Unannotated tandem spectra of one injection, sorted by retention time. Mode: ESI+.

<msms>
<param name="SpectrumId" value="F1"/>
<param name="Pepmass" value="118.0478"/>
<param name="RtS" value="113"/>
<mass_to_charge>91.0350 118.0474 89.0193 103.0360 115.0354 106.0257 90.0264 76.9066 96.9744 102.0337</mass_to_charge>
<int>100.0 90.9 30.8 18.9 16.3 8.5 8.4 5.0 4.3 3.4</int>
</msms>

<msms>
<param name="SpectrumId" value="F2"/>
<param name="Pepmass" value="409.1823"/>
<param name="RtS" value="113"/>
<mass_to_charge>188.0577 146.0448 189.0621 205.0848 144.0658 245.1026 170.0457 159.0769 120.0641 84.0605 147.0454 206.0889 118.0487 132.0653</mass_to_charge>
<int>100.0 27.9 12.1 10.1 8.3 4.9 4.4 4.0 4.0 3.7 3.0 2.8 2.2 2.2</int>
</msms>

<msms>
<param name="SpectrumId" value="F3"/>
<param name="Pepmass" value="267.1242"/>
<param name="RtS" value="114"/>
<mass_to_charge>120.0637 166.0714 84.0604 146.0444 103.0348 211.1314 121.0655 188.0551 110.0531 130.0474 83.0385 130.0835 86.0755 160.0585</mass_to_charge>
<int>100.0 15.9 14.2 11.8 7.3 7.3 6.9 6.7 6.4 5.3 4.9 4.3 4.1 4.1</int>
</msms>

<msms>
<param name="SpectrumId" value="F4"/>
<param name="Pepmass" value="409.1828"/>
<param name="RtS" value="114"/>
<mass_to_charge>188.0573 146.0449 205.0854 189.0610 144.0639 159.0747 245.1045 170.0468 136.0595 147.0450 84.0614 183.1003 118.0498 129.0815</mass_to_charge>
<int>100.0 28.1 14.5 12.9 6.0 5.2 2.9 2.5 2.4 2.2 1.8 1.8 1.7 1.7</int>
</msms>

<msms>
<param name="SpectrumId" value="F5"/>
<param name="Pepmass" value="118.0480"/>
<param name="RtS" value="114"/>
<mass_to_charge>91.0346 118.0476 89.0196 90.0263 103.0348 92.0400 116.0298 102.0271</mass_to_charge>
<int>100.0 27.7 14.8 6.9 6.3 5.0 2.5 2.4</int>
</msms>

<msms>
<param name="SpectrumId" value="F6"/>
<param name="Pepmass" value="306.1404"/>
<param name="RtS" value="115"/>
<mass_to_charge>245.1180 217.1209 129.0854 98.0414 200.0952 304.1675 246.1221 175.0715 84.0613 120.0632 287.1416 91.0357 218.1262 130.0503</mass_to_charge>
<int>100.0 49.2 45.6 24.4 23.8 20.2 18.8 12.0 10.1 8.4 8.3 6.9 6.6 6.1</int>
</msms>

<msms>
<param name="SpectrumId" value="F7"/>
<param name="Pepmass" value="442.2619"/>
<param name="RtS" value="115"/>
<mass_to_charge>230.1031 86.0764 213.0755 185.1506 188.0565 133.0446 231.1046 84.0624 129.0867 84.0251 171.0617 169.1195 187.0938 311.1668</mass_to_charge>
<int>100.0 40.1 30.6 21.9 15.0 14.7 14.4 12.7 12.2 7.8 6.4 5.7 5.6 5.4</int>
</msms>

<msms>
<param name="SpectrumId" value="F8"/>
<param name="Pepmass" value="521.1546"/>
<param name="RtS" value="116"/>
<mass_to_charge>146.0120 259.0829 241.0722 217.0550 245.0492 84.0242 218.0563 130.0274 244.1168 148.0088 102.0363 110.0536 173.0758 100.0028</mass_to_charge>
<int>100.0 56.5 55.0 40.5 29.8 23.4 14.6 13.6 13.1 12.1 11.6 11.5 10.5 10.3</int>
</msms>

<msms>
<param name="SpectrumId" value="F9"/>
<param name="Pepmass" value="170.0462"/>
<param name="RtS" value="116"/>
<mass_to_charge>115.0374 170.0482 142.0499 116.0381 84.9386 141.0427 98.9858 128.0414 100.0576 143.1015 132.8853 83.0391 122.9330 108.0621</mass_to_charge>
<int>100.0 28.4 23.9 17.2 9.0 8.7 7.3 4.5 3.8 3.4 3.3 3.1 3.0 2.9</int>
</msms>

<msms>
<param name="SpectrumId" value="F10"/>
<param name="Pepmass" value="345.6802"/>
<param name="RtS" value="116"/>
<mass_to_charge>201.1121 86.0764 127.0709 183.1013 155.0679 157.0825 173.1159 84.0607 147.0979 262.1293 102.0357 205.0869 118.0703 171.0636</mass_to_charge>
<int>100.0 60.6 56.9 54.6 50.6 32.3 27.9 21.9 21.9 19.8 18.3 16.6 16.5 15.8</int>
</msms>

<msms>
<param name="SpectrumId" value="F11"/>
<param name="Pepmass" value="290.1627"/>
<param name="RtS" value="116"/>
<mass_to_charge>143.1034 132.0856 86.0769 131.0650 159.0635 84.0604 84.0238 87.0355 129.0529 243.0367 129.0860 189.1092 120.0642 261.0432</mass_to_charge>
<int>100.0 48.8 32.6 27.3 27.0 24.9 19.9 19.0 17.8 16.6 16.4 16.0 15.9 15.3</int>
</msms>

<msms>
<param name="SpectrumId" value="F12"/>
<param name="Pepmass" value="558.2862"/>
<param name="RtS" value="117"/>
<mass_to_charge>171.0612 247.0988 417.1742 304.1312 147.0625 155.0652 143.0671 256.1578 268.1165 172.0692 248.1018 255.1270 310.1703 144.0604</mass_to_charge>
<int>100.0 77.7 48.9 42.5 34.8 33.1 29.5 24.0 23.0 22.1 21.6 20.9 19.9 18.7</int>
</msms>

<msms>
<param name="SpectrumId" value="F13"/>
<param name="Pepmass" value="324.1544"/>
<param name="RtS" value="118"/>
<mass_to_charge>120.0638 272.1244 177.0896 129.0853 84.0616 116.0542 110.0528 199.1101 173.1141 171.0628 273.1316 85.0085 183.0823 112.0669</mass_to_charge>
<int>100.0 58.0 26.4 25.4 25.0 20.8 17.2 17.0 16.5 16.3 14.9 14.7 14.3 13.8</int>
</msms>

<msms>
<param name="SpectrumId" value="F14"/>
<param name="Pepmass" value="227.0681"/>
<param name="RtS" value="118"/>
<mass_to_charge>116.0525 86.0762 84.0259 183.1024 136.0585 110.0503 118.9269 165.0421 82.0468 84.0605 106.0478 147.0338 115.9744 154.0352</mass_to_charge>
<int>100.0 88.0 19.1 12.4 11.5 10.7 9.9 7.0 5.5 4.9 4.9 4.8 4.7 4.7</int>
</msms>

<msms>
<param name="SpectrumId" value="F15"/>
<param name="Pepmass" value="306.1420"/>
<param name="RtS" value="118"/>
<mass_to_charge>245.1188 129.0858 217.1206 246.1180 304.1693 200.0954 172.0985 98.0394 120.0642 175.1069 86.0765 130.0909 91.0360 136.0454</mass_to_charge>
<int>100.0 53.6 47.1 15.6 14.9 13.3 12.0 11.2 11.1 9.5 9.1 9.0 8.9 8.4</int>
</msms>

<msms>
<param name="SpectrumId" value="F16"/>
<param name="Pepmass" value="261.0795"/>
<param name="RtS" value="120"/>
<mass_to_charge>86.0768 84.0245 167.0680 84.0618 129.0852 120.0645 195.0662 115.0689 130.0685 130.0351 132.0845 231.1479 147.0926 244.1507</mass_to_charge>
<int>100.0 75.0 75.0 58.5 41.7 27.1 26.5 16.7 16.1 15.7 13.6 13.3 13.1 12.9</int>
</msms>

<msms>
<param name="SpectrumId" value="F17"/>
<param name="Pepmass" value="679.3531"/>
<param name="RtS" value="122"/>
<mass_to_charge>436.2251 408.2318 679.3470 266.1136 110.0536 244.1191 299.1617 323.1396 437.2304 409.2404 305.1473 321.1376 152.0555 324.1317</mass_to_charge>
<int>100.0 64.3 53.1 47.8 42.6 40.6 32.4 29.3 26.1 15.8 14.0 13.8 13.6 11.6</int>
</msms>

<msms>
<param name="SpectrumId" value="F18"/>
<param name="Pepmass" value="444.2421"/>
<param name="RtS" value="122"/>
<mass_to_charge>230.1022 244.1192 147.0609 86.0767 213.0745 173.1156 130.0340 133.0451 185.1525 245.1222 84.0240 129.0858 148.0622 231.1095</mass_to_charge>
<int>100.0 93.4 59.7 40.7 36.3 25.0 23.4 19.8 15.2 8.0 6.7 6.6 6.3 5.3</int>
</msms>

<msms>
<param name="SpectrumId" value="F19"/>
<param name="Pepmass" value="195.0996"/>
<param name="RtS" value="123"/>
<mass_to_charge>98.0412 195.0981 135.0268 107.0339 129.0307 84.0602 136.0336 152.0168 151.1072 174.9619 167.0891 84.0283 111.0094 127.0697</mass_to_charge>
<int>100.0 65.8 59.7 25.7 16.1 15.3 14.4 12.3 10.6 10.6 10.4 9.8 9.3 9.1</int>
</msms>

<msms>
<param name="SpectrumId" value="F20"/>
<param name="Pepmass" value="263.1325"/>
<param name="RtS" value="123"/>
<mass_to_charge>86.0767 167.0670 120.0644 84.0614 110.0525 150.0407 129.0831 244.1535 130.0703 130.0385 136.0607 188.0577 139.0344 157.1188</mass_to_charge>
<int>100.0 30.2 23.1 17.9 16.4 15.9 14.3 14.0 13.8 12.7 9.6 9.5 8.9 8.4</int>
</msms>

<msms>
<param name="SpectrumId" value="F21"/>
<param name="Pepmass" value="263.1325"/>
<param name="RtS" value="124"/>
<mass_to_charge>86.0766 167.0673 195.0613 150.0436 244.1565 147.0970 84.0603 133.0157 104.0344 157.1183 98.0395 84.0241 188.0596 186.0882</mass_to_charge>
<int>100.0 52.4 23.0 20.4 18.5 17.2 15.1 12.4 12.0 11.6 11.3 8.8 7.2 7.0</int>
</msms>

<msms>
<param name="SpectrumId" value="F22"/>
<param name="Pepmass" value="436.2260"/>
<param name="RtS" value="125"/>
<mass_to_charge>188.0573 146.0444 170.0440 159.0648 136.0619 232.1079 205.0873 129.0852 84.0586 144.0716 213.0788 110.0513 197.0899 227.0612</mass_to_charge>
<int>100.0 68.0 24.4 24.2 22.0 21.4 19.6 19.0 18.6 18.6 18.6 18.0 16.4 16.2</int>
</msms>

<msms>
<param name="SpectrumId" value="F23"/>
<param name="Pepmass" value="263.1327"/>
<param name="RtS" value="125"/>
<mass_to_charge>86.0769 84.0611 167.0689 87.0797 147.0991 133.0138 110.0542 195.0618 104.0351 150.0438 120.0633 244.1528 84.0246 85.0670</mass_to_charge>
<int>100.0 17.9 13.0 11.9 11.6 7.6 6.5 6.4 6.3 6.3 6.0 5.5 5.2 5.0</int>
</msms>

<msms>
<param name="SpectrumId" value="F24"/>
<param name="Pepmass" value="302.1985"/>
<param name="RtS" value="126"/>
<mass_to_charge>86.0766 113.0522 84.0594 86.0407 132.0829 189.1112 129.0869 245.1176 171.0578 159.0771 227.0922 157.0889 143.0656 170.0744</mass_to_charge>
<int>100.0 32.3 25.3 23.9 22.6 19.8 17.4 16.9 16.0 15.1 15.1 14.9 13.6 13.6</int>
</msms>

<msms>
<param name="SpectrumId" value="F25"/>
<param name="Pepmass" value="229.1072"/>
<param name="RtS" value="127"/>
<mass_to_charge>116.0534 86.0772 84.0239 138.0763 183.1004 118.0720 181.1234 85.0306 110.0508 181.0859 83.0416 100.0578 84.0619 156.0655</mass_to_charge>
<int>100.0 47.9 47.3 8.7 8.3 7.9 5.4 4.2 4.0 3.5 3.3 3.2 3.2 2.9</int>
</msms>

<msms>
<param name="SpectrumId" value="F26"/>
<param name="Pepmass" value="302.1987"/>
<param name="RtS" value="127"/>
<mass_to_charge>86.0768 84.0599 110.0459 217.1230 129.0871 116.0556 130.0299 84.9405 185.0855 245.1156 100.0555 244.1181 145.0805 288.0902</mass_to_charge>
<int>100.0 57.0 37.0 30.2 29.4 24.5 20.6 20.3 19.8 18.8 17.7 17.2 16.9 16.4</int>
</msms>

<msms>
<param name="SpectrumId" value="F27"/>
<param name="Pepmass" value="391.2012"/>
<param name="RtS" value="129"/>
<mass_to_charge>230.1276 309.1737 212.1151 86.0770 189.0761 216.1125 86.0387 231.1285 307.1595 164.0925 196.1187 150.0773 357.1950 194.1058</mass_to_charge>
<int>100.0 50.8 30.9 30.0 26.4 25.2 21.3 19.1 18.8 18.7 18.2 18.1 16.1 14.4</int>
</msms>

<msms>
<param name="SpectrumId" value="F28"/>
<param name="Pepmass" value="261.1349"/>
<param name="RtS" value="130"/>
<mass_to_charge>86.0769 84.0244 84.0608 129.0863 133.0166 120.0614 167.0673 150.0434 82.0278 144.0625 82.0448 102.0353 132.0627 130.0858</mass_to_charge>
<int>100.0 28.5 27.1 11.1 9.1 8.5 7.6 5.3 4.8 4.0 3.9 3.8 3.7 3.7</int>
</msms>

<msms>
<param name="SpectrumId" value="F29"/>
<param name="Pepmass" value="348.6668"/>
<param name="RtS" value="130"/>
<mass_to_charge>110.0542 116.0520 157.0831 136.0599 253.0844 101.0539 137.0630 129.0860 86.0750 104.0346 340.1237 183.1368 84.0621 165.0640</mass_to_charge>
<int>100.0 95.1 79.2 70.4 34.3 31.6 29.6 29.4 28.1 22.5 22.5 21.5 21.0 20.7</int>
</msms>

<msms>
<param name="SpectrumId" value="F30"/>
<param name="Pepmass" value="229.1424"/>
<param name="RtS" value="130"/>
<mass_to_charge>116.0522 86.0768 84.0243 84.0612 183.1034 155.1043 93.0243 117.0610 84.9396 181.0800 141.0845 154.9886 195.0076 117.9189</mass_to_charge>
<int>100.0 78.2 33.0 6.6 6.2 4.3 4.3 3.9 3.4 2.6 2.5 2.4 2.4 2.3</int>
</msms>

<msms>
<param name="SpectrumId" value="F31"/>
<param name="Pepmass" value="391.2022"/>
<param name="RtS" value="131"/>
<mass_to_charge>230.1272 309.1745 86.0771 164.0914 189.0730 120.0631 263.1641 307.1593 86.0400 357.1954 198.0987 355.1887 150.0760 126.0376</mass_to_charge>
<int>100.0 68.5 38.5 32.3 32.3 30.1 29.4 29.0 26.4 25.8 22.6 18.4 18.3 16.6</int>
</msms>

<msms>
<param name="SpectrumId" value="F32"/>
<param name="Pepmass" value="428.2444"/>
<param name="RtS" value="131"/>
<mass_to_charge>244.1210 147.0606 86.0751 130.0347 227.0893 245.1226 129.0854 114.0499 198.1101 110.0540 148.0566 147.1003 157.1204 203.0840</mass_to_charge>
<int>100.0 44.6 34.2 32.4 30.7 30.5 25.3 24.2 21.6 18.2 15.7 15.1 15.0 14.3</int>
</msms>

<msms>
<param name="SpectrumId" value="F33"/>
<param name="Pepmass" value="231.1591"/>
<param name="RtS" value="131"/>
<mass_to_charge>116.0529 86.0762 84.0245 132.0860 87.0796 84.0611 85.0250 117.0557 120.0671 138.0706 98.0416 128.9212 118.0686 229.1495</mass_to_charge>
<int>100.0 76.2 29.8 7.1 6.7 5.6 4.7 4.5 4.4 3.7 3.4 3.1 2.7 2.6</int>
</msms>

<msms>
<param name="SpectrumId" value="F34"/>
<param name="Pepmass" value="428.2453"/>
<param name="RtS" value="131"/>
<mass_to_charge>244.1175 147.0618 114.0495 245.1249 130.0325 227.0885 110.0540 86.0776 157.1200 129.0819 127.0706 330.1374 86.0404 84.0620</mass_to_charge>
<int>100.0 74.8 25.1 23.2 21.8 17.0 15.9 15.6 14.2 13.6 13.0 12.4 11.5 11.0</int>
</msms>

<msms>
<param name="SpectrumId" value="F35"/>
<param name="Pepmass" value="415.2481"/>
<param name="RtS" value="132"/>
<mass_to_charge>203.0881 86.0770 201.1094 155.0663 84.0611 156.0614 112.0690 129.0849 195.0667 279.0135 268.1223 245.0969 199.1686 113.0513</mass_to_charge>
<int>100.0 66.3 39.7 36.1 34.5 29.2 28.7 27.6 24.5 21.6 21.1 20.3 19.5 19.2</int>
</msms>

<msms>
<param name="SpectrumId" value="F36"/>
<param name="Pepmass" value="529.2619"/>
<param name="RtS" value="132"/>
<mass_to_charge>187.0949 203.0902 84.0616 187.0583 155.0699 223.1449 127.0691 361.1942 240.1321 224.1467 217.0724 86.0759 110.0532 199.0558</mass_to_charge>
<int>100.0 87.6 49.9 44.2 43.1 40.4 32.1 28.8 27.8 27.2 27.0 25.3 25.1 25.1</int>
</msms>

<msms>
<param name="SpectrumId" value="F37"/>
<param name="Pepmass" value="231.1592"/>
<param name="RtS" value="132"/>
<mass_to_charge>116.0532 86.0767 84.0243 84.0602 110.0531 132.0852 120.0627 87.0790 117.0559 138.0787 129.0835 118.0669 211.1091 85.0235</mass_to_charge>
<int>100.0 77.1 30.6 12.0 9.2 8.3 6.7 6.2 5.6 4.8 4.3 3.1 2.8 2.7</int>
</msms>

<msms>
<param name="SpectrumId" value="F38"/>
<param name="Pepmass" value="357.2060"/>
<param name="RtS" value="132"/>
<mass_to_charge>86.0768 155.0665 129.0845 127.0687 84.0606 84.0250 110.0533 120.0642 175.1091 197.1194 143.1037 147.0995 357.2042 136.0578</mass_to_charge>
<int>100.0 97.0 78.7 46.5 45.5 42.7 31.9 28.1 25.1 22.6 21.1 21.1 20.5 20.1</int>
</msms>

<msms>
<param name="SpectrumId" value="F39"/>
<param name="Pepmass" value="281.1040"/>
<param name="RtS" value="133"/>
<mass_to_charge>120.0633 158.0118 129.0872 84.0252 110.0548 91.0348 130.0186 121.0667 103.0367 166.0747 182.0693 104.0345 136.0581 111.0614</mass_to_charge>
<int>100.0 15.8 12.7 9.4 8.7 8.5 7.5 6.9 6.7 5.8 5.3 5.1 5.1 4.8</int>
</msms>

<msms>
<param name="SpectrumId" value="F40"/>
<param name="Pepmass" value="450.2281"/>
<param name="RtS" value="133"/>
<mass_to_charge>450.2292 405.2034 322.1678 129.0867 155.0646 110.0515 86.0754 323.1695 84.0612 266.0975 209.1185 217.0975 112.0631 154.0803</mass_to_charge>
<int>100.0 41.1 27.0 22.8 20.9 20.4 17.6 16.2 15.3 15.2 14.1 14.1 13.8 13.8</int>
</msms>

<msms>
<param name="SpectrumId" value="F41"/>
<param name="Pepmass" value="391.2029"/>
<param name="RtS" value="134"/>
<mass_to_charge>230.1284 307.1579 355.1797 164.0928 212.1167 309.1720 231.1319 189.0754 84.0615 84.0245 129.0857 86.0774 110.0537 86.0397</mass_to_charge>
<int>100.0 24.3 22.2 20.8 18.9 18.6 15.1 15.0 13.7 12.9 12.5 11.2 10.7 10.6</int>
</msms>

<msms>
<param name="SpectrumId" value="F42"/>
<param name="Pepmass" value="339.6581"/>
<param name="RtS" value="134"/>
<mass_to_charge>110.0533 266.1158 120.0637 147.0614 323.1368 305.1277 155.0774 129.0866 177.0888 249.0891 288.1027 130.0326 86.0403 244.1181</mass_to_charge>
<int>100.0 74.6 69.5 57.0 51.9 40.4 39.4 35.0 30.1 29.3 27.5 23.7 22.8 22.7</int>
</msms>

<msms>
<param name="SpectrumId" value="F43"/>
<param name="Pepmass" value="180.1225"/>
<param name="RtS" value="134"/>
<mass_to_charge>84.0606 129.0848 130.0708 97.9490 130.0177 86.0751 136.0016 85.0564 121.0642 123.0295 99.0592 110.0573 148.1017 115.9629</mass_to_charge>
<int>100.0 20.3 19.8 12.2 12.0 11.3 11.1 10.9 10.7 10.2 10.0 10.0 9.8 9.6</int>
</msms>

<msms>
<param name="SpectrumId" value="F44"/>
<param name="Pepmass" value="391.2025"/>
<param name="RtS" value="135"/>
<mass_to_charge>230.1276 307.1552 212.1154 164.0921 84.0598 110.0545 355.1803 84.0234 309.1710 189.0722 194.1045 116.0532 231.1310 120.0644</mass_to_charge>
<int>100.0 31.0 29.5 21.8 20.7 19.0 18.8 17.9 16.8 15.5 14.4 13.4 11.5 10.2</int>
</msms>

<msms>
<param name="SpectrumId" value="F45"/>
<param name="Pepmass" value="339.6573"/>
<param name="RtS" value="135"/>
<mass_to_charge>120.0636 110.0535 177.0882 266.1131 323.1396 86.0395 249.0889 175.1060 227.0908 305.1275 244.1205 86.0769 155.0769 115.0694</mass_to_charge>
<int>100.0 68.5 48.5 37.0 34.1 31.4 30.1 29.8 29.7 25.9 24.7 21.5 18.4 18.3</int>
</msms>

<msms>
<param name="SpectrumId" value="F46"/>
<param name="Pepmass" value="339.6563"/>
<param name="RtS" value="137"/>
<mass_to_charge>120.0636 177.0877 175.1041 86.0405 110.0530 129.0858 171.0631 86.0761 158.0764 116.0536 84.0609 143.0660 326.1423 304.1513</mass_to_charge>
<int>100.0 34.0 24.0 23.8 21.1 16.7 12.7 11.1 10.7 10.3 9.6 8.7 8.0 7.8</int>
</msms>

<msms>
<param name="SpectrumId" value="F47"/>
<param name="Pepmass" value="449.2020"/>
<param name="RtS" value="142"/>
<mass_to_charge>185.0795 104.0347 116.0532 175.0939 130.0697 203.0903 86.0766 129.0860 141.0500 247.1009 110.0527 84.0614 157.0830 120.0635</mass_to_charge>
<int>100.0 90.3 83.4 70.3 56.6 49.6 37.8 37.5 36.8 36.7 32.6 30.6 24.0 18.0</int>
</msms>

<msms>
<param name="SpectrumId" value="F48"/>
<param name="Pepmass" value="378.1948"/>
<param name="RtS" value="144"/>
<mass_to_charge>136.0594 116.0527 235.1329 110.0531 129.0859 221.0917 86.0765 120.0624 84.0607 137.0621 249.0887 176.0689 199.0945 84.0248</mass_to_charge>
<int>100.0 23.8 20.6 19.5 14.3 12.1 11.0 9.9 9.6 8.0 7.1 5.0 3.7 3.5</int>
</msms>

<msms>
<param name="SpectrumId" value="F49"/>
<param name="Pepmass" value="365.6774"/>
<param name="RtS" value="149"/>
<mass_to_charge>167.0679 129.0858 86.0768 84.0611 120.0636 244.1545 136.0584 110.0528 245.1561 226.1427 147.0971 104.0351 116.0522 101.0883</mass_to_charge>
<int>100.0 73.0 71.4 67.6 65.4 60.4 57.4 41.6 36.8 33.1 28.3 22.5 22.5 21.7</int>
</msms>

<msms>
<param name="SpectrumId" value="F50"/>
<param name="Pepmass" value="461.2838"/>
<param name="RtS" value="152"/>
<mass_to_charge>110.0537 223.1444 251.1401 86.0767 129.0851 178.1214 120.0643 183.1362 224.1489 138.0478 84.0610 252.1428 136.0608 221.1191</mass_to_charge>
<int>100.0 66.6 46.8 39.3 23.5 22.9 16.5 14.0 9.9 9.8 9.6 9.6 8.8 7.7</int>
</msms>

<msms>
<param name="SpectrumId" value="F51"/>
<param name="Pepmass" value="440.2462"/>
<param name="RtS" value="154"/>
<mass_to_charge>244.1194 357.1726 230.1295 120.0639 86.0770 405.1976 110.0531 173.0791 164.0926 147.0615 84.0608 244.0887 136.0602 129.0849</mass_to_charge>
<int>100.0 64.5 51.0 50.7 43.5 27.7 26.8 24.7 24.6 24.2 20.7 20.5 19.8 19.3</int>
</msms>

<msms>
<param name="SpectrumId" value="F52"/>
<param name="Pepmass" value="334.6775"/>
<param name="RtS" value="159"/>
<mass_to_charge>201.1111 212.0912 86.0764 229.1436 167.0679 156.0862 184.0946 183.1360 195.0638 141.0865 125.0530 309.1402 202.1139 143.1035</mass_to_charge>
<int>100.0 58.7 47.9 46.5 32.9 23.2 21.5 15.9 15.5 13.8 12.1 11.6 8.9 8.2</int>
</msms>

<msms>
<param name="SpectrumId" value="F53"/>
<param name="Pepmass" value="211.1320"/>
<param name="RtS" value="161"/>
<mass_to_charge>154.0587 211.1323 138.1118 183.1359 86.0770 98.0415 114.0738 155.1396 155.0619 153.0506 184.1374 194.1081 127.0681 137.0527</mass_to_charge>
<int>100.0 96.5 81.4 70.4 66.9 66.3 35.1 32.4 9.5 8.7 8.6 8.4 7.3 4.8</int>
</msms>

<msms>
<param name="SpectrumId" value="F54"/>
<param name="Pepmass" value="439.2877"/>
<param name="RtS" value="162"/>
<mass_to_charge>183.1359 211.1320 229.1434 116.0531 86.0775 326.2000 184.1388 212.1368 98.0414 324.2224 126.0387 230.1463 327.2052 255.1618</mass_to_charge>
<int>100.0 78.5 36.2 20.0 19.0 15.9 10.2 9.6 7.5 7.4 5.9 4.8 3.9 3.0</int>
</msms>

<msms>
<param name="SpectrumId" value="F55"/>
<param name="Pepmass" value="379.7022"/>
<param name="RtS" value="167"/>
<mass_to_charge>217.1221 245.1185 227.0917 199.0954 143.1024 268.1562 120.0641 344.1758 118.0692 218.1257 183.0999 229.1060 171.0994 326.1660</mass_to_charge>
<int>100.0 66.8 45.8 39.8 38.0 32.9 31.2 24.0 23.4 19.4 19.2 18.9 18.3 16.5</int>
</msms>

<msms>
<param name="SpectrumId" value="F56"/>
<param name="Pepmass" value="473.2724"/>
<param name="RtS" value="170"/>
<mass_to_charge>229.1436 217.1213 230.1463 86.0757 245.1182 120.0633 183.1343 201.1102 218.1254 376.2242 263.1275 342.1725 169.1171 84.0250</mass_to_charge>
<int>100.0 32.5 12.9 12.2 10.9 10.7 8.1 5.0 4.4 4.3 2.3 2.3 2.2 2.0</int>
</msms>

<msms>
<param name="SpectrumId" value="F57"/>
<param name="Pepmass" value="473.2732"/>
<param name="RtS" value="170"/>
<mass_to_charge>229.1434 217.1218 120.0634 230.1440 245.1176 86.0765 183.1354 218.1242 263.1298 110.0533 132.0863 126.0387 136.0599 199.1092</mass_to_charge>
<int>100.0 44.1 18.8 14.5 11.2 9.9 8.9 5.2 4.2 3.8 3.6 3.3 3.0 2.6</int>
</msms>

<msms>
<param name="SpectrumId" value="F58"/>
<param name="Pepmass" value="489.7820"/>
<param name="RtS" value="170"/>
<mass_to_charge>229.1441 326.1995 340.1556 173.1156 226.1076 453.2426 86.0761 425.2457 201.1126 198.1098 230.1444 327.2061 341.1566 227.1105</mass_to_charge>
<int>100.0 82.7 78.5 55.5 52.7 33.0 24.5 24.1 16.0 15.2 13.3 12.7 12.3 11.2</int>
</msms>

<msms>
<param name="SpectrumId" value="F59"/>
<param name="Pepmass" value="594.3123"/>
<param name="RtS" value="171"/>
<mass_to_charge>245.1024 583.3235 342.1729 455.2617 246.1081 229.1443 86.0777 584.3315 307.1578 279.1608 317.1367 101.0522 343.1787 472.2891</mass_to_charge>
<int>100.0 40.4 22.9 22.8 19.3 17.3 15.0 14.2 12.2 11.3 9.1 8.7 8.5 7.5</int>
</msms>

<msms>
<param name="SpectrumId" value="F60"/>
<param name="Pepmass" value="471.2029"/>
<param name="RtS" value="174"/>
<mass_to_charge>229.1448 171.0640 189.0758 86.0763 217.0680 120.0611 116.0524 129.0485 183.1370 364.1185 212.0908 245.1194 217.1228 157.0798</mass_to_charge>
<int>100.0 47.8 30.6 26.9 26.6 25.6 20.8 19.6 18.8 14.7 13.9 12.0 11.9 11.6</int>
</msms>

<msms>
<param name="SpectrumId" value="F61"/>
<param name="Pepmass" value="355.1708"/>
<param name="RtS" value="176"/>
<mass_to_charge>320.1367 297.1315 171.1353 346.6723 84.0247 102.0370 172.0958 311.1294 301.0749 177.0890 245.1141 334.1438 86.0757 347.1669</mass_to_charge>
<int>100.0 96.6 72.4 45.4 37.3 33.3 29.7 26.5 26.3 26.1 23.6 23.4 22.5 21.6</int>
</msms>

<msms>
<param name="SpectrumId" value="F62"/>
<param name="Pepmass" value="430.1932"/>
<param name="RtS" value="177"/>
<mass_to_charge>380.6581 381.1599 310.1509 430.1905 381.6608 316.1333 330.1415 86.0752 407.6922 120.0638 270.1212 415.2249 169.1179 407.1803</mass_to_charge>
<int>100.0 41.9 33.6 24.7 17.5 13.5 12.7 12.7 10.0 9.2 8.5 7.4 6.3 6.3</int>
</msms>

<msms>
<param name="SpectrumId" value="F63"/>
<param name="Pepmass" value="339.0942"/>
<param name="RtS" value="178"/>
<mass_to_charge>146.0117 100.0018 120.0647 181.0921 147.0141 130.0352 214.1145 189.0893 227.1043 187.0811 226.0924 112.0964 113.0517 333.1234</mass_to_charge>
<int>100.0 16.0 11.9 8.0 7.6 7.3 6.7 6.3 6.2 5.6 5.6 5.5 5.4 5.1</int>
</msms>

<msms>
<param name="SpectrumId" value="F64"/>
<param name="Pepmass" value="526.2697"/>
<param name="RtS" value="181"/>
<mass_to_charge>229.1440 155.0667 399.1958 245.1166 341.1426 313.1447 371.1583 361.1688 425.7042 425.2059 217.1226 400.2014 120.0629 230.1450</mass_to_charge>
<int>100.0 23.1 22.9 17.7 17.3 17.1 14.1 13.1 12.2 11.7 11.1 10.4 9.9 9.3</int>
</msms>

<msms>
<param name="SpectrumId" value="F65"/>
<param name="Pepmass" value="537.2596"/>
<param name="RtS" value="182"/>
<mass_to_charge>495.2326 86.0767 136.0596 313.1417 535.2637 215.1367 227.0943 120.0644 216.1068 361.1760 258.0960 185.0787 129.0876 496.2421</mass_to_charge>
<int>100.0 82.3 76.1 67.5 66.5 60.3 56.9 50.7 47.9 47.9 46.9 45.0 38.7 38.7</int>
</msms>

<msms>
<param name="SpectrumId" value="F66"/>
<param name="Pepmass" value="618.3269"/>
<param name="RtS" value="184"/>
<mass_to_charge>185.1517 136.0594 213.1492 616.3048 230.1029 217.1216 129.0864 86.0777 245.1168 512.2496 512.7469 84.0616 430.7164 231.1091</mass_to_charge>
<int>100.0 79.5 57.2 53.5 34.8 28.3 21.4 21.2 21.0 17.8 16.1 15.2 13.4 10.6</int>
</msms>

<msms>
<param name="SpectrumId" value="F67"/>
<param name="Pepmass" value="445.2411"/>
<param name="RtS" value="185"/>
<mass_to_charge>136.0596 229.1435 235.1338 383.2220 217.1209 245.1180 286.1674 155.0667 399.1978 230.1480 384.2261 137.0633 263.1276 400.2006</mass_to_charge>
<int>100.0 98.8 53.5 45.8 39.5 37.4 34.2 25.8 21.4 13.2 12.3 12.0 10.4 10.1</int>
</msms>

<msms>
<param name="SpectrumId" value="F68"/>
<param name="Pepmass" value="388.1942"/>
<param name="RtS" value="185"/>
<mass_to_charge>171.1368 368.6649 297.1348 345.6604 369.1665 320.1383 361.6584 384.6592 369.6719 359.6594 172.1386 311.1390 346.6699 362.1623</mass_to_charge>
<int>100.0 64.8 50.8 34.8 32.4 30.3 25.7 25.1 22.1 22.0 17.0 13.0 12.8 11.9</int>
</msms>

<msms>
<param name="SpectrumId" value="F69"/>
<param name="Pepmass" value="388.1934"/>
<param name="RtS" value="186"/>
<mass_to_charge>171.1362 320.1390 368.6646 384.6622 197.1162 297.1330 166.0741 375.6553 346.6644 311.1344 121.0682 199.1303 86.0770 177.0892</mass_to_charge>
<int>100.0 50.4 38.1 32.4 28.7 28.1 26.8 24.3 22.0 21.7 19.7 17.3 16.8 16.7</int>
</msms>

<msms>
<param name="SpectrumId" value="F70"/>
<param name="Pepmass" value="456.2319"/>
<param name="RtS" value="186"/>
<mass_to_charge>136.0595 235.1350 137.0626 383.2203 219.1372 120.0630 247.1320 439.1933 263.1285 405.2002 129.0859 217.1255 318.1762 286.1643</mass_to_charge>
<int>100.0 37.1 17.6 10.0 9.6 8.2 7.6 7.1 7.0 6.7 5.7 5.4 4.7 4.4</int>
</msms>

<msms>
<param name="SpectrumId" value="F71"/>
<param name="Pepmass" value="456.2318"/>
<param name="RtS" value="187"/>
<mass_to_charge>136.0597 235.1322 236.1358 120.0634 325.1587 137.0631 406.2086 439.1757 405.2005 91.0354 292.1113 375.6727 247.1359 229.1488</mass_to_charge>
<int>100.0 33.0 10.3 8.8 8.2 7.0 6.3 6.0 6.0 5.9 4.1 4.0 3.8 3.8</int>
</msms>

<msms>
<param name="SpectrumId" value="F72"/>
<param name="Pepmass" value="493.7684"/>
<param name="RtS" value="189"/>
<mass_to_charge>136.0590 116.0526 235.1327 337.2183 155.0659 217.1207 399.1977 183.1356 252.1236 120.0635 365.2216 338.2242 86.0764 245.1174</mass_to_charge>
<int>100.0 82.5 57.3 53.5 45.0 43.7 42.3 41.7 28.2 25.6 21.4 19.6 19.2 19.2</int>
</msms>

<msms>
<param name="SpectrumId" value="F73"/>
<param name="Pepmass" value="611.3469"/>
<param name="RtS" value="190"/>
<mass_to_charge>245.1025 296.1878 197.1155 246.1063 583.3189 86.0760 455.2641 342.1735 584.3262 169.1209 209.0822 555.3295 120.0626 295.1788</mass_to_charge>
<int>100.0 29.7 27.0 19.5 19.5 18.4 16.1 13.1 9.8 8.0 8.0 7.6 7.5 7.3</int>
</msms>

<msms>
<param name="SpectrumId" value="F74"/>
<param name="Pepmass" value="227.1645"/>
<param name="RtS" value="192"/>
<mass_to_charge>86.0768 154.1444 114.0741 182.1395 199.1648 155.1499 84.9392 87.0806 170.0918 98.0756 227.1652 181.0874 198.0838 109.9380</mass_to_charge>
<int>100.0 54.1 21.8 13.1 11.5 9.8 8.3 6.3 6.2 6.1 6.0 4.5 4.3 4.2</int>
</msms>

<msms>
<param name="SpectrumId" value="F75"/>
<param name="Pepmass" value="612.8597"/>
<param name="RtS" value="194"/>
<mass_to_charge>245.1030 86.0756 199.1329 583.3194 344.1718 120.0622 455.2624 197.1164 169.1172 296.1872 136.0588 189.0746 246.1068 584.3241</mass_to_charge>
<int>100.0 69.9 54.8 48.4 45.0 38.9 36.6 34.0 22.6 22.6 21.4 20.1 19.3 18.6</int>
</msms>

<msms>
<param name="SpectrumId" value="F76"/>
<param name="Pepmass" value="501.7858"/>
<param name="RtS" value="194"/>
<mass_to_charge>229.1453 217.1205 155.0676 383.2231 245.1171 183.1379 185.1522 213.1463 136.0601 233.1199 286.1654 86.0761 268.1618 261.1168</mass_to_charge>
<int>100.0 43.6 32.4 32.4 28.1 27.7 25.5 25.0 23.3 17.5 16.7 15.9 15.7 15.3</int>
</msms>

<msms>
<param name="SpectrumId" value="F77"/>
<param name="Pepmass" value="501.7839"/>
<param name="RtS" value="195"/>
<mass_to_charge>229.1416 185.1497 383.2222 86.0763 136.0610 286.1651 245.1189 213.1516 155.0678 261.1164 399.1982 217.1248 127.0704 384.2308</mass_to_charge>
<int>100.0 67.4 62.1 54.4 52.6 34.7 34.0 32.4 28.9 26.0 20.2 19.8 16.8 15.5</int>
</msms>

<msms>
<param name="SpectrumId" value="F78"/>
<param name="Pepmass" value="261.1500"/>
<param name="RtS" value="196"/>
<mass_to_charge>120.0634 188.1327 86.0769 121.0675 132.0638 216.1263 113.0174 261.1497 118.0456 116.0818 216.1049 215.1450 77.0169 105.0532</mass_to_charge>
<int>100.0 14.4 10.6 9.7 9.2 7.8 6.6 5.9 5.2 3.9 3.9 3.8 3.6 3.6</int>
</msms>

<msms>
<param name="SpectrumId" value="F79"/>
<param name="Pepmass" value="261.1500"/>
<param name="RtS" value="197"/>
<mass_to_charge>120.0636 188.1317 86.0757 132.0686 114.0226 216.1252 106.0500 113.0176 114.0715 103.0335 91.0354 119.0580 233.1561 187.9524</mass_to_charge>
<int>100.0 25.7 16.7 14.1 10.4 9.7 9.4 9.0 7.0 6.9 6.6 6.3 5.6 4.2</int>
</msms>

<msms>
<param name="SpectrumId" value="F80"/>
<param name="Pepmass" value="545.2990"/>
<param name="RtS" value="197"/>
<mass_to_charge>383.2223 229.1441 201.1115 173.1163 286.1661 155.0673 217.1224 120.0634 86.0773 183.1386 399.1957 136.0609 255.1626 244.1397</mass_to_charge>
<int>100.0 83.5 78.3 58.4 51.7 46.8 42.8 23.1 21.9 21.9 19.7 19.0 17.6 15.5</int>
</msms>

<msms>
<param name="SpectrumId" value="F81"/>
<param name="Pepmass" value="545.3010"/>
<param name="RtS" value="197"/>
<mass_to_charge>229.1449 201.1090 173.1158 383.2203 235.1315 86.0764 245.1177 286.1646 155.0703 300.1909 217.1205 233.1229 156.0765 120.0622</mass_to_charge>
<int>100.0 96.1 79.1 54.9 26.6 25.3 25.2 23.7 20.8 15.7 13.2 12.7 12.4 11.9</int>
</msms>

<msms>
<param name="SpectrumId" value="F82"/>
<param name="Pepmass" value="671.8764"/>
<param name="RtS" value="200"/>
<mass_to_charge>197.1157 296.1879 169.1212 120.0631 341.1788 475.2426 198.1200 297.1911 344.1719 170.1253 244.1207 396.2608 670.3693 136.0597</mass_to_charge>
<int>100.0 93.5 88.7 36.2 22.3 20.7 18.0 16.7 16.2 13.4 13.4 12.7 12.4 12.3</int>
</msms>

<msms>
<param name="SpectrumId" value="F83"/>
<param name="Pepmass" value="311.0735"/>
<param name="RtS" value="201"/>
<mass_to_charge>156.0629 155.9962 108.0262 92.0301 311.0752 245.0904 218.0108 295.1004 127.0365 157.0627 173.0452 93.0328 155.0500 246.1014</mass_to_charge>
<int>100.0 46.6 41.9 29.8 22.7 11.6 7.6 6.4 5.8 4.8 3.7 3.3 3.2 3.0</int>
</msms>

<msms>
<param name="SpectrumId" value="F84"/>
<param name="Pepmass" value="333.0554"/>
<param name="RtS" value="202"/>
<mass_to_charge>333.0551 130.0481 142.0516 221.1152 188.0623 210.0139 294.0805 131.0529 154.9199 315.0238 128.0359 110.0490 169.0870 130.0298</mass_to_charge>
<int>100.0 71.5 21.8 14.6 13.4 12.3 10.4 10.2 10.2 10.2 10.0 9.7 9.7 9.5</int>
</msms>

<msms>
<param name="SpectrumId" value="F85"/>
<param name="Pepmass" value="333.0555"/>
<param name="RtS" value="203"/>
<mass_to_charge>333.0558 130.0505 158.8854 244.0439 289.0222 187.8986 172.0383 193.0131 160.0488 126.0079 174.0448 256.0870 261.0774 86.0769</mass_to_charge>
<int>100.0 11.4 9.5 9.5 9.3 8.8 8.4 8.4 7.9 7.4 7.2 7.2 7.2 7.0</int>
</msms>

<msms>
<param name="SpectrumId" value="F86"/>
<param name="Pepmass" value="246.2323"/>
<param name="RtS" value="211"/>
<mass_to_charge>246.2325 228.2215 106.0696 88.0554 102.0724 89.0592 202.2080 228.8460 178.9238 237.9257 167.0664 120.0667 85.0786 181.0869</mass_to_charge>
<int>100.0 32.0 18.9 13.1 5.7 5.5 4.9 3.9 3.4 3.3 3.0 2.6 2.4 2.4</int>
</msms>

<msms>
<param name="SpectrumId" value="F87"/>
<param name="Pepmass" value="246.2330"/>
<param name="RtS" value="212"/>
<mass_to_charge>246.2329 88.0562 228.2216 106.0687 89.0622 102.0707 98.0425 155.0683 146.0508 85.0819 204.1170 139.9936 161.0534 84.9389</mass_to_charge>
<int>100.0 27.1 13.5 7.6 6.2 5.9 5.8 4.1 3.8 3.4 3.4 3.1 2.9 2.7</int>
</msms>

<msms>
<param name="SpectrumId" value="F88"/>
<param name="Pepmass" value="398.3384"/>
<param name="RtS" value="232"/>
<mass_to_charge>398.3403 227.1519 246.9487 183.9833 199.0743 206.9205 219.9102 246.9891 292.8488 90.9572 123.0646 138.1102 188.9029 395.4243</mass_to_charge>
<int>100.0 11.4 11.4 10.7 10.7 10.3 10.3 10.0 10.0 9.6 9.6 9.6 9.6 9.6</int>
</msms>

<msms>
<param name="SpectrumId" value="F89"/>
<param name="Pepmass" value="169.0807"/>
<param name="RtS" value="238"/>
<mass_to_charge>84.9400 123.0615 102.9545 115.0365 157.0312 144.9463 134.9620 104.0366 121.0586 124.9866 122.0661 143.9831 86.9434 98.9684</mass_to_charge>
<int>100.0 31.9 17.6 14.8 12.4 9.8 9.4 9.0 8.6 8.4 8.2 7.4 7.2 7.0</int>
</msms>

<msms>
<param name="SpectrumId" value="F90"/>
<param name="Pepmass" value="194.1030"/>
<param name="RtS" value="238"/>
<mass_to_charge>135.0259 107.0300 108.0329 78.0137 180.0926 84.9390 98.0450 148.0670 105.0504 164.0517 164.9326 126.9741 150.0872 109.0459</mass_to_charge>
<int>100.0 74.9 11.7 10.7 9.2 8.0 8.0 7.6 7.1 6.9 6.5 6.3 5.7 5.5</int>
</msms>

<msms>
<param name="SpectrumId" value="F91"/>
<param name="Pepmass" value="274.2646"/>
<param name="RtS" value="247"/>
<mass_to_charge>274.2637 256.2528 88.0559 102.0731 106.0681 230.2353 257.2551 84.9388 89.0585 158.9130 238.1030 170.0407 250.0039 198.9019</mass_to_charge>
<int>100.0 20.1 11.2 7.0 7.0 3.8 3.5 2.4 2.2 2.0 1.6 1.6 1.5 1.5</int>
</msms>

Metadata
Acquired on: maXis
Run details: run type: medium control; strain: Propionibacterium acnes HL005PA2; method: polar C18 reverse phase, positive ESI, maXis Q-ToF; extract: methanol; time: 72 h anaerobic incubation; medium: reinforced clostridial medium with bile salts
Study: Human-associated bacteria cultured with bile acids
